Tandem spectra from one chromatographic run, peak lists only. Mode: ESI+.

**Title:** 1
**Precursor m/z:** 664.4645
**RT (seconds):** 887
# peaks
107.064:0.145;
165.091:0.174;
221.137:0.232;
233.186:0.164;
265.170:0.193;
453.664:0.159;
477.787:0.169;
537.591:0.174;
647.441:0.169;
664.468:1.000

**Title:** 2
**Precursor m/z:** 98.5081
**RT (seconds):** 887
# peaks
77.996:0.037;
79.110:0.040;
86.003:0.068;
86.980:0.051;
87.000:1.000;
87.038:0.054;
90.945:0.032;
95.007:0.040;
96.005:0.854;
97.004:0.238

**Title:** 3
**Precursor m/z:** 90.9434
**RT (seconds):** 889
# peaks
79.016:0.529;
87.001:1.000;
88.001:0.774;
88.020:0.696;
88.999:0.235;
90.940:0.245

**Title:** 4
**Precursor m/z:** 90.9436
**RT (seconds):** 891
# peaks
87.001:1.000;
88.002:0.118;
88.018:0.134;
88.079:0.086;
88.122:0.075;
88.996:0.166

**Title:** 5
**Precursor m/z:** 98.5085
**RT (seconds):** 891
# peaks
77.992:0.055;
82.992:0.030;
87.000:0.819;
87.074:0.025;
88.000:0.034;
90.942:0.028;
95.007:0.049;
95.031:0.024;
96.006:1.000;
97.007:0.037

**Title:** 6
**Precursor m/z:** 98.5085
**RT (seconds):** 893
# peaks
77.996:0.039;
82.992:0.030;
86.000:0.049;
87.000:1.000;
87.999:0.044;
90.945:0.046;
95.008:0.021;
96.006:0.793;
97.005:0.070

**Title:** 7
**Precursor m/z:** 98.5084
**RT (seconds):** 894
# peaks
77.996:0.059;
82.992:0.032;
86.001:0.048;
87.000:1.000;
87.082:0.026;
88.002:0.028;
90.942:0.024;
95.009:0.022;
96.005:0.850;
97.006:0.028

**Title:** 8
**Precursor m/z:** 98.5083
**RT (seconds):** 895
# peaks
77.994:0.049;
86.003:0.043;
87.000:1.000;
88.002:0.021;
90.949:0.042;
96.006:0.646;
97.005:0.034

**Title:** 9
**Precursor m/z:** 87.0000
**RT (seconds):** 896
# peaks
86.003:0.251;
86.915:0.051;
87.000:1.000

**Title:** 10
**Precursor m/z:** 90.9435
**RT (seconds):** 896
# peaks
78.995:0.154;
79.011:0.185;
85.018:0.169;
87.000:1.000;
88.001:0.492;
88.020:0.138;
90.942:0.092

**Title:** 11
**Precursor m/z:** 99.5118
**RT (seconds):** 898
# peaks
87.000:1.000;
88.004:0.090;
90.945:0.190;
96.005:0.523;
97.008:0.093

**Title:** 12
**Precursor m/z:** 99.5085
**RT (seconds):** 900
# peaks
77.992:0.033;
79.993:0.034;
86.006:0.030;
87.000:1.000;
88.000:0.024;
90.945:0.103;
93.993:0.035;
95.001:0.030;
96.006:0.329;
97.007:0.101

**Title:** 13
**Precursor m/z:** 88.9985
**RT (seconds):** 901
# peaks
77.995:0.089;
85.002:0.092;
87.001:1.000

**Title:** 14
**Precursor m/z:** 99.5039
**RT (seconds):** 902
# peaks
77.997:0.056;
81.932:0.051;
87.000:1.000;
90.941:0.069;
96.005:0.355

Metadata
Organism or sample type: Citrus sinensis
MS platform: maXis 4G
Material: leaf
Extract: ethanol (100%)
Study: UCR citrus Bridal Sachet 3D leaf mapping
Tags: citrus, orange, HLB, greening, leaf
